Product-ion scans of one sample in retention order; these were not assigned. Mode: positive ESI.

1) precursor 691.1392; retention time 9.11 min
> '223.045','51'
> '224.047','22'
> '225.035','28'
> '299.050','45'
> '300.050','30'
> '301.047','38'
> '355.060','39'
> '356.061','32'
> '357.059','55'
> '691.139','1000'

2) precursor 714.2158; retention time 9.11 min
> '223.046','222'
> '237.062','728'
> '284.996','248'
> '299.049','422'
> '341.007','157'
> '355.060','1000'
> '356.061','325'
> '359.019','448'
> '371.092','271'
> '429.083','364'

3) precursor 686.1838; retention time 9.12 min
> '223.046','758'
> '225.025','382'
> '281.037','311'
> '284.996','249'
> '299.049','831'
> '300.050','230'
> '355.061','1000'
> '356.060','329'
> '359.020','227'
> '429.082','212'

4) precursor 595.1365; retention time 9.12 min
> '73.010','348'
> '147.040','393'
> '149.020','1000'
> '150.020','133'
> '167.032','815'
> '239.078','150'
> '299.050','189'
> '359.019','136'
> '400.978','276'
> '418.989','361'

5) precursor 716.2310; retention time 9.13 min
> '223.046','203'
> '237.062','828'
> '284.996','268'
> '299.049','382'
> '341.008','209'
> '355.060','1000'
> '356.061','367'
> '359.019','504'
> '371.092','243'
> '429.082','321'

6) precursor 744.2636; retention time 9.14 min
> '149.020','201'
> '181.049','223'
> '237.063','1000'
> '238.064','379'
> '239.075','297'
> '281.037','252'
> '299.049','466'
> '355.061','307'
> '359.019','358'
> '429.084','205'

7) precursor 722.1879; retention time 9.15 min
> '237.062','192'
> '238.063','130'
> '239.061','148'
> '355.060','147'
> '356.061','183'
> '357.059','258'
> '358.058','174'
> '359.019','97'
> '361.017','137'
> '722.188','1000'

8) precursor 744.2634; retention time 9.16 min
> '149.020','215'
> '163.036','217'
> '181.049','230'
> '208.185','262'
> '237.062','1000'
> '238.062','418'
> '239.064','236'
> '299.048','468'
> '355.061','350'
> '359.020','262'

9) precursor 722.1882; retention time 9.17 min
> '237.063','248'
> '238.064','188'
> '239.061','210'
> '299.050','125'
> '355.060','141'
> '356.061','216'
> '357.059','314'
> '358.059','204'
> '361.017','198'
> '722.187','1000'

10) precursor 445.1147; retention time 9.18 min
> '73.010','453'
> '147.040','390'
> '149.019','605'
> '167.033','748'
> '225.025','713'
> '341.008','454'
> '342.988','339'
> '359.020','1000'
> '360.019','285'
> '361.020','311'

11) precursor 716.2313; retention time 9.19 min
> '223.046','196'
> '237.062','841'
> '284.996','280'
> '299.049','407'
> '355.060','1000'
> '356.061','347'
> '357.059','193'
> '359.020','500'
> '371.092','220'
> '429.083','294'

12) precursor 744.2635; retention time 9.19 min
> '149.019','343'
> '167.031','300'
> '208.187','520'
> '239.076','339'
> '281.036','314'
> '299.049','1000'
> '300.047','317'
> '301.045','270'
> '355.063','402'
> '359.019','503'

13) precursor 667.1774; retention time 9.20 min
> '149.020','197'
> '225.025','250'
> '239.078','221'
> '284.995','204'
> '299.050','209'
> '341.007','400'
> '355.060','353'
> '359.020','1000'
> '360.020','303'
> '429.084','283'

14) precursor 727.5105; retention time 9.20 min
> '119.056','23'
> '173.130','26'
> '231.177','10'
> '299.049','12'
> '355.062','17'
> '724.187','45'
> '725.181','32'
> '725.515','16'
> '725.561','13'
> '727.510','1000'

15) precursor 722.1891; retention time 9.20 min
> '237.062','267'
> '238.064','182'
> '239.059','215'
> '355.061','181'
> '356.061','200'
> '357.059','435'
> '358.059','264'
> '361.018','178'
> '677.431','182'
> '722.186','1000'

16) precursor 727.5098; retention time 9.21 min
> '115.081','11'
> '117.063','7'
> '173.131','27'
> '214.136','7'
> '231.179','8'
> '359.017','9'
> '724.186','29'
> '725.183','24'
> '725.539','11'
> '727.510','1000'

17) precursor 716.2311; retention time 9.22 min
> '223.046','232'
> '237.062','910'
> '238.062','218'
> '284.996','296'
> '299.049','418'
> '355.060','1000'
> '356.062','411'
> '359.019','578'
> '371.091','282'
> '429.082','387'

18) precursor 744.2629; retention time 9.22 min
> '149.020','256'
> '167.032','368'
> '225.027','294'
> '239.079','303'
> '281.037','266'
> '299.049','1000'
> '355.060','410'
> '359.022','499'
> '415.031','308'
> '742.517','257'

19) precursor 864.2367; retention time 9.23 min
> '223.046','332'
> '299.050','401'
> '355.064','731'
> '802.072','348'
> '861.201','399'
> '861.557','1000'
> '861.653','461'
> '862.051','767'
> '862.561','610'
> '862.608','575'

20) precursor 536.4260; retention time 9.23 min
> '156.115','54'
> '174.126','93'
> '230.158','1000'
> '231.162','196'
> '262.238','95'
> '280.247','26'
> '282.265','91'
> '284.994','37'
> '299.050','37'
> '536.425','888'

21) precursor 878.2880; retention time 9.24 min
> '355.061','789'
> '356.061','353'
> '359.047','407'
> '433.070','414'
> '467.098','403'
> '541.119','1000'
> '542.118','548'
> '543.118','395'
> '875.104','344'
> '875.608','372'

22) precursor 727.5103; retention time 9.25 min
> '115.082','11'
> '173.131','23'
> '185.113','6'
> '231.178','11'
> '724.183','5'
> '725.525','10'
> '727.510','1000'

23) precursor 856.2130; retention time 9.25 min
> '223.046','78'
> '299.050','104'
> '355.060','230'
> '356.061','217'
> '357.059','276'
> '358.059','115'
> '359.020','83'
> '361.017','85'
> '373.090','103'
> '856.212','1000'

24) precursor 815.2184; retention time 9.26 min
> '221.066','205'
> '239.078','386'
> '281.037','219'
> '284.996','225'
> '299.049','591'
> '355.060','1000'
> '356.061','372'
> '357.059','189'
> '359.019','244'
> '415.030','178'

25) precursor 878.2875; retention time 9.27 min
> '299.049','418'
> '355.060','1000'
> '356.061','469'
> '357.058','301'
> '359.024','261'
> '359.045','310'
> '467.097','333'
> '541.119','883'
> '542.120','421'
> '543.118','273'

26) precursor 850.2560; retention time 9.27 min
> '223.046','197'
> '281.038','125'
> '284.996','151'
> '299.049','301'
> '355.061','1000'
> '356.061','352'
> '357.059','194'
> '359.019','284'
> '371.092','368'
> '429.083','243'

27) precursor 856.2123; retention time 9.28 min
> '223.046','57'
> '299.050','83'
> '355.061','189'
> '356.061','165'
> '357.059','216'
> '358.059','86'
> '359.020','61'
> '361.017','63'
> '373.090','67'
> '856.212','1000'

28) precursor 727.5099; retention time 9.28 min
> '115.082','15'
> '173.132','17'
> '239.078','8'
> '359.021','6'
> '534.970','9'
> '724.368','15'
> '725.371','12'
> '725.517','11'
> '725.579','8'
> '727.510','1000'

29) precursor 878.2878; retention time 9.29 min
> '239.079','295'
> '299.049','436'
> '355.061','1000'
> '356.061','436'
> '357.059','302'
> '359.021','296'
> '467.098','275'
> '541.118','701'
> '542.118','300'
> '543.118','249'

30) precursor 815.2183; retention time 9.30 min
> '149.019','187'
> '221.066','201'
> '239.078','372'
> '281.037','227'
> '284.996','230'
> '299.049','544'
> '355.060','1000'
> '356.061','349'
> '357.058','192'
> '359.019','237'

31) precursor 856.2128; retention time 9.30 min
> '299.050','95'
> '355.061','212'
> '356.061','194'
> '357.059','248'
> '358.059','106'
> '359.020','66'
> '361.018','79'
> '373.090','91'
> '431.081','67'
> '856.212','1000'

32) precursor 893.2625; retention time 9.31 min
> '223.046','154'
> '239.078','141'
> '284.997','122'
> '299.050','304'
> '355.060','1000'
> '356.061','337'
> '357.059','194'
> '359.020','286'
> '371.092','234'
> '429.083','233'

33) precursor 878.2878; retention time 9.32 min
> '239.078','282'
> '299.049','439'
> '355.061','924'
> '356.061','428'
> '359.023','277'
> '359.045','312'
> '467.098','414'
> '541.119','1000'
> '542.121','493'
> '543.116','366'

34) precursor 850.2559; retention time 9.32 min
> '223.046','209'
> '284.996','169'
> '299.049','313'
> '355.061','1000'
> '356.061','347'
> '357.059','199'
> '359.019','286'
> '371.093','330'
> '372.093','125'
> '429.083','243'

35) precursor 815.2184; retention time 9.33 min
> '167.032','182'
> '221.066','198'
> '239.078','379'
> '281.038','233'
> '284.996','223'
> '299.049','630'
> '355.061','1000'
> '356.061','351'
> '357.059','189'
> '359.019','268'

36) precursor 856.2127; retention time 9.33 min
> '223.046','79'
> '299.050','109'
> '355.061','245'
> '356.061','239'
> '357.059','284'
> '358.060','113'
> '359.019','93'
> '361.018','94'
> '373.090','94'
> '856.212','1000'

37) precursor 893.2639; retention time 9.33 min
> '223.045','146'
> '239.079','137'
> '299.049','294'
> '355.061','1000'
> '356.061','361'
> '357.060','200'
> '359.019','289'
> '371.092','222'
> '429.084','253'
> '891.626','313'

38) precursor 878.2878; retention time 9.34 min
> '299.049','356'
> '355.060','761'
> '467.097','344'
> '541.118','1000'
> '542.119','510'
> '874.604','337'
> '875.105','550'
> '875.610','662'
> '876.113','485'
> '876.620','878'

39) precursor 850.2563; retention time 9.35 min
> '223.046','203'
> '284.997','159'
> '299.049','312'
> '355.061','1000'
> '356.061','355'
> '357.059','175'
> '359.020','303'
> '371.092','368'
> '372.093','128'
> '429.083','238'

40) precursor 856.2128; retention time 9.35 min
> '299.050','120'
> '301.047','79'
> '355.061','230'
> '356.061','213'
> '357.059','260'
> '358.060','108'
> '361.018','98'
> '373.090','90'
> '431.082','71'
> '856.212','1000'

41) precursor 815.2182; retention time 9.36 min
> '149.019','196'
> '221.066','198'
> '225.025','218'
> '239.078','445'
> '281.038','226'
> '299.049','534'
> '355.061','1000'
> '356.061','341'
> '357.058','193'
> '359.019','250'

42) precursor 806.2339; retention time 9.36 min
> '116.024','203'
> '172.093','324'
> '204.068','104'
> '355.060','88'
> '602.139','770'
> '603.140','1000'
> '604.140','870'
> '605.139','320'
> '606.140','156'
> '806.230','680'

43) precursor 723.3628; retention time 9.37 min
> '299.050','12'
> '313.262','12'
> '356.064','12'
> '357.057','17'
> '469.272','24'
> '497.307','20'
> '720.603','22'
> '721.187','20'
> '721.511','24'
> '723.363','1000'

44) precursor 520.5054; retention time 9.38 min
> '149.019','35'
> '167.032','49'
> '184.149','26'
> '223.046','32'
> '225.025','44'
> '281.036','41'
> '282.266','1000'
> '283.268','194'
> '299.048','98'
> '520.506','182'

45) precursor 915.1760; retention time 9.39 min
> '223.045','106'
> '299.047','81'
> '355.061','87'
> '356.060','78'
> '855.208','223'
> '856.214','192'
> '857.210','186'
> '858.210','121'
> '912.122','78'
> '915.179','1000'

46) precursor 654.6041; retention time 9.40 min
> '97.069','42'
> '135.090','28'
> '149.106','33'
> '275.259','107'
> '293.271','200'
> '294.275','53'
> '309.267','32'
> '310.299','1000'
> '311.302','222'
> '495.262','37'

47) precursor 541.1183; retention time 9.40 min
> '149.019','16'
> '167.032','18'
> '283.033','17'
> '299.050','32'
> '300.050','24'
> '301.047','54'
> '346.966','13'
> '417.026','17'
> '539.426','20'
> '541.118','1000'

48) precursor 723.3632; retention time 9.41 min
> '225.024','17'
> '299.047','12'
> '551.328','15'
> '719.996','16'
> '720.487','12'
> '720.609','22'
> '721.180','34'
> '721.502','26'
> '721.573','26'
> '723.363','1000'

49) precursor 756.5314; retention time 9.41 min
> '115.081','22'
> '173.131','29'
> '231.177','7'
> '355.063','7'
> '753.146','11'
> '753.548','56'
> '753.642','7'
> '754.150','13'
> '754.548','24'
> '756.532','1000'

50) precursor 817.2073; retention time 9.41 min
> '149.019','243'
> '167.031','278'
> '221.066','225'
> '239.079','377'
> '281.038','223'
> '299.049','577'
> '355.060','1000'
> '356.061','366'
> '357.059','220'
> '359.019','286'

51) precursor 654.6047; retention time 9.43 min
> '275.259','120'
> '293.271','208'
> '310.299','1000'
> '311.303','213'
> '439.198','70'
> '495.263','259'
> '496.266','76'
> '551.327','172'
> '552.331','62'
> '607.390','112'

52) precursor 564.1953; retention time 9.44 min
> '262.239','44'
> '282.265','1000'
> '283.269','217'
> '310.300','66'
> '311.301','26'
> '380.382','40'
> '520.506','340'
> '521.509','137'
> '561.450','22'

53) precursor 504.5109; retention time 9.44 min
> '253.252','156'
> '254.232','941'
> '256.246','139'
> '266.269','1000'
> '267.274','211'
> '271.260','153'
> '281.281','170'
> '282.265','901'
> '299.294','119'
> '504.508','266'

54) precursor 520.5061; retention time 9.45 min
> '109.071','27'
> '141.101','31'
> '142.133','24'
> '282.265','1000'
> '283.269','211'
> '284.272','20'
> '299.048','24'
> '380.380','27'
> '520.505','141'

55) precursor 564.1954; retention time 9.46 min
> '109.070','22'
> '282.265','1000'
> '283.268','151'
> '310.300','31'
> '380.378','40'
> '520.507','310'
> '521.510','111'
> '522.509','22'
> '561.398','20'
> '561.446','22'

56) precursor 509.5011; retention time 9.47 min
> '226.199','202'
> '253.248','150'
> '254.232','1000'
> '255.236','185'
> '271.260','172'
> '281.281','157'
> '282.266','962'
> '283.270','247'
> '299.294','161'
> '310.299','203'

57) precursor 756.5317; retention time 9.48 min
> '115.082','9'
> '117.061','8'
> '173.131','27'
> '231.178','9'
> '753.543','6'
> '753.583','6'
> '754.557','7'
> '756.531','1000'

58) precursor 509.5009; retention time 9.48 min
> '226.198','279'
> '253.248','138'
> '254.232','940'
> '255.236','160'
> '271.260','175'
> '281.281','165'
> '282.265','1000'
> '283.269','222'
> '299.293','156'
> '310.299','272'

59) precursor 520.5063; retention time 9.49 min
> '153.102','25'
> '156.113','56'
> '281.038','22'
> '282.265','1000'
> '283.269','192'
> '299.048','46'
> '520.506','132'

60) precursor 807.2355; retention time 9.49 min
> '116.023','289'
> '172.093','522'
> '204.069','140'
> '602.137','784'
> '603.139','1000'
> '604.140','952'
> '605.137','333'
> '606.140','271'
> '805.579','127'
> '807.233','960'

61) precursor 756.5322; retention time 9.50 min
> '115.083','16'
> '173.131','32'
> '223.046','16'
> '231.178','9'
> '299.049','17'
> '355.059','39'
> '371.092','19'
> '429.085','11'
> '631.496','9'
> '756.531','1000'

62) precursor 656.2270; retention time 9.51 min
> '163.037','26'
> '181.049','35'
> '223.047','20'
> '237.062','1000'
> '238.063','225'
> '239.061','102'
> '310.298','21'
> '311.087','62'

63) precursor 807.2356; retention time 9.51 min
> '116.023','230'
> '172.092','305'
> '204.068','169'
> '602.137','780'
> '603.141','889'
> '604.141','991'
> '605.139','271'
> '606.142','300'
> '805.576','81'
> '807.232','1000'

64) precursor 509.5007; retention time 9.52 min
> '226.196','253'
> '253.246','148'
> '254.233','848'
> '255.236','161'
> '271.263','153'
> '281.280','153'
> '282.267','1000'
> '283.268','335'
> '310.297','273'
> '507.318','117'

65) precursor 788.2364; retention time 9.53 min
> '299.048','430'
> '355.060','1000'
> '356.062','329'
> '371.093','477'
> '784.544','305'
> '785.188','343'
> '785.548','995'
> '786.057','484'
> '786.562','402'
> '788.238','298'

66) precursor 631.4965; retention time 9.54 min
> '418.245','194'
> '474.309','1000'
> '475.313','335'
> '476.315','48'
> '530.374','894'
> '531.377','336'
> '532.381','65'
> '586.437','722'
> '587.440','294'
> '588.445','47'

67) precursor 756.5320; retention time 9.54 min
> '223.046','520'
> '281.035','143'
> '297.068','190'
> '299.049','503'
> '355.060','1000'
> '356.059','218'
> '359.020','180'
> '371.092','634'
> '429.082','272'
> '756.532','895'

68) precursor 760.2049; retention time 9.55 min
> '223.046','618'
> '281.037','239'
> '284.996','226'
> '299.049','631'
> '355.060','1000'
> '356.061','364'
> '357.058','220'
> '371.093','345'
> '756.532','215'
> '757.033','335'

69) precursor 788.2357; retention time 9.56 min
> '223.046','214'
> '237.062','436'
> '299.049','419'
> '355.060','1000'
> '356.062','332'
> '359.019','280'
> '371.092','464'
> '429.082','311'
> '785.552','308'
> '786.053','225'

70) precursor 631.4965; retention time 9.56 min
> '418.244','199'
> '419.248','54'
> '474.309','1000'
> '475.312','343'
> '530.372','788'
> '531.376','308'
> '532.379','51'
> '586.437','523'
> '587.440','231'
> '588.442','42'

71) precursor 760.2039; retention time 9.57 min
> '223.046','567'
> '225.026','196'
> '281.037','224'
> '284.996','190'
> '299.049','585'
> '355.060','1000'
> '356.061','360'
> '357.058','198'
> '371.092','352'
> '429.082','175'

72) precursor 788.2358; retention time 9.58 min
> '223.045','192'
> '237.062','633'
> '281.037','178'
> '284.996','204'
> '299.049','472'
> '355.060','1000'
> '356.061','295'
> '359.019','370'
> '371.092','334'
> '429.082','275'

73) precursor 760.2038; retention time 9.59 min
> '223.045','541'
> '225.026','195'
> '281.037','213'
> '284.996','199'
> '299.049','596'
> '355.060','1000'
> '356.061','357'
> '357.058','197'
> '371.092','314'
> '429.083','173'

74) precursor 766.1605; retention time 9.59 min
> '223.046','68'
> '225.041','40'
> '299.050','55'
> '300.050','42'
> '301.048','46'
> '355.060','59'
> '356.062','61'
> '357.058','106'
> '358.059','57'
> '766.160','1000'

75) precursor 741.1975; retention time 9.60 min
> '149.020','290'
> '167.032','261'
> '239.078','270'
> '281.037','361'
> '299.049','1000'
> '300.049','264'
> '341.007','205'
> '355.060','281'
> '359.019','540'
> '415.030','274'

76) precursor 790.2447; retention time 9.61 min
> '237.062','804'
> '281.037','197'
> '284.996','218'
> '299.049','491'
> '355.061','1000'
> '356.061','373'
> '357.059','216'
> '359.019','450'
> '371.092','312'
> '429.082','282'

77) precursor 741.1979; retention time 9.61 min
> '149.020','307'
> '167.032','262'
> '239.078','286'
> '281.038','379'
> '299.049','1000'
> '300.050','260'
> '341.007','206'
> '355.061','227'
> '359.019','525'
> '415.029','309'

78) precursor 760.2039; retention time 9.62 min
> '223.045','520'
> '225.025','267'
> '281.036','215'
> '284.997','252'
> '299.049','719'
> '355.060','1000'
> '356.061','353'
> '357.057','225'
> '359.018','272'
> '371.092','330'

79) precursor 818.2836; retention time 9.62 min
> '181.049','152'
> '225.024','153'
> '237.062','1000'
> '238.063','375'
> '239.072','235'
> '299.048','257'
> '311.086','203'
> '355.062','199'
> '356.060','134'
> '359.017','123'

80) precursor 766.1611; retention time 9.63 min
> '223.047','56'
> '299.050','44'
> '301.047','48'
> '355.057','55'
> '356.060','53'
> '357.057','77'
> '373.089','41'
> '763.192','55'
> '764.204','67'
> '766.161','1000'

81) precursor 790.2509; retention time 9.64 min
> '237.062','797'
> '281.038','186'
> '284.996','218'
> '299.049','463'
> '355.060','1000'
> '356.061','365'
> '357.058','199'
> '359.020','433'
> '371.092','288'
> '429.083','273'

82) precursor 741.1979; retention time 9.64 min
> '149.020','275'
> '167.032','289'
> '225.025','217'
> '239.078','298'
> '281.037','376'
> '299.049','1000'
> '300.050','287'
> '355.061','189'
> '359.019','550'
> '415.030','241'

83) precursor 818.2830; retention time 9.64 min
> '163.036','186'
> '167.032','156'
> '181.050','177'
> '225.025','173'
> '237.062','1000'
> '238.063','365'
> '239.076','320'
> '299.047','274'
> '311.087','253'
> '355.059','305'

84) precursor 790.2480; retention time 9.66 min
> '223.046','205'
> '237.062','827'
> '284.997','231'
> '299.049','556'
> '355.061','1000'
> '356.061','364'
> '359.020','465'
> '371.092','300'
> '429.082','278'
> '786.557','377'

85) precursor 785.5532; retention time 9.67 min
> '223.045','34'
> '237.062','132'
> '284.997','32'
> '299.049','99'
> '355.061','237'
> '359.020','72'
> '371.093','107'
> '429.082','81'
> '563.465','32'
> '785.553','1000'

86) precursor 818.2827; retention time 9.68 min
> '167.032','478'
> '237.064','973'
> '239.076','546'
> '299.049','847'
> '355.060','1000'
> '785.555','438'
> '786.058','403'
> '815.549','573'
> '815.617','630'
> '816.564','989'

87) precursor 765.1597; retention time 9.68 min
> '223.046','70'
> '224.046','47'
> '225.039','34'
> '299.050','102'
> '300.050','48'
> '301.048','73'
> '355.061','73'
> '356.062','76'
> '357.056','75'
> '765.159','1000'

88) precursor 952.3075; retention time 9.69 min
> '239.078','378'
> '299.049','355'
> '355.061','883'
> '359.019','340'
> '429.083','562'
> '433.072','367'
> '467.098','307'
> '541.118','1000'
> '542.121','572'
> '543.116','374'

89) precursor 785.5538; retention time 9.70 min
> '237.062','37'
> '281.038','18'
> '299.048','39'
> '355.061','109'
> '359.018','23'
> '371.092','61'
> '429.083','26'
> '563.465','18'
> '782.201','17'
> '785.553','1000'

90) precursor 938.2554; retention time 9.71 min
> '223.046','819'
> '299.047','270'
> '355.063','604'
> '356.064','233'
> '359.016','268'
> '371.092','250'
> '429.084','265'
> '934.230','795'
> '935.227','1000'
> '936.220','423'

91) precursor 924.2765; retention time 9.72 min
> '223.046','170'
> '299.049','273'
> '355.061','1000'
> '356.061','354'
> '357.059','192'
> '359.020','326'
> '371.093','425'
> '372.093','147'
> '429.083','334'
> '430.084','149'

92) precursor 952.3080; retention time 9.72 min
> '239.077','356'
> '299.049','410'
> '355.060','920'
> '356.061','405'
> '359.020','409'
> '429.084','393'
> '433.070','412'
> '541.118','1000'
> '542.119','405'
> '543.120','302'

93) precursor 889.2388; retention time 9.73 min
> '221.066','266'
> '225.025','357'
> '239.079','584'
> '299.049','550'
> '341.008','297'
> '355.060','1000'
> '356.062','364'
> '359.020','820'
> '360.020','276'
> '429.082','589'

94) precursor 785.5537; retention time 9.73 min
> '173.133','44'
> '237.063','40'
> '299.048','24'
> '355.062','88'
> '359.021','26'
> '371.090','24'
> '563.466','58'
> '782.192','41'
> '783.178','38'
> '785.554','1000'

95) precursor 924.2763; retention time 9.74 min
> '223.046','170'
> '299.050','281'
> '355.061','1000'
> '356.061','334'
> '357.059','192'
> '359.020','322'
> '371.093','441'
> '372.094','157'
> '429.083','333'
> '445.115','145'

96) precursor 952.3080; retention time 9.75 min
> '239.079','401'
> '299.049','515'
> '355.060','1000'
> '356.061','467'
> '359.019','482'
> '429.083','590'
> '430.084','369'
> '433.071','384'
> '541.118','900'
> '542.119','414'

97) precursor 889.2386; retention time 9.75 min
> '221.066','258'
> '225.025','301'
> '239.078','537'
> '299.049','582'
> '341.008','269'
> '355.061','1000'
> '356.061','354'
> '359.020','800'
> '429.083','672'
> '430.083','273'

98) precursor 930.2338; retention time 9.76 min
> '299.050','260'
> '355.061','824'
> '356.062','606'
> '357.059','735'
> '358.059','266'
> '359.020','276'
> '371.093','271'
> '373.090','284'
> '431.081','274'
> '930.233','1000'

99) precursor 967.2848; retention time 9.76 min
> '239.077','157'
> '284.998','134'
> '299.050','285'
> '355.061','1000'
> '356.061','339'
> '357.059','203'
> '359.019','405'
> '371.092','304'
> '429.083','574'
> '430.083','230'

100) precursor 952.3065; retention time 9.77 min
> '299.048','308'
> '355.060','717'
> '356.061','349'
> '359.019','393'
> '429.085','387'
> '433.070','389'
> '467.097','296'
> '541.119','1000'
> '542.119','427'
> '543.116','384'

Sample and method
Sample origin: Cyanobacteria
MS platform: maXis
Preparation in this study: Extracts and SPE fractions; UltiMate 3000 UPLC, Kinetex 1.7 um C18 column (50x2.1 mm), maXis Impact HD Q-TOF with ESI, Bruker.
Method: C18 reversed phase, ESI, maXis Q-TOF
Title: Cyanobacteria extracts and fractions - LC-MSMS
Keywords: Cyanobacteria
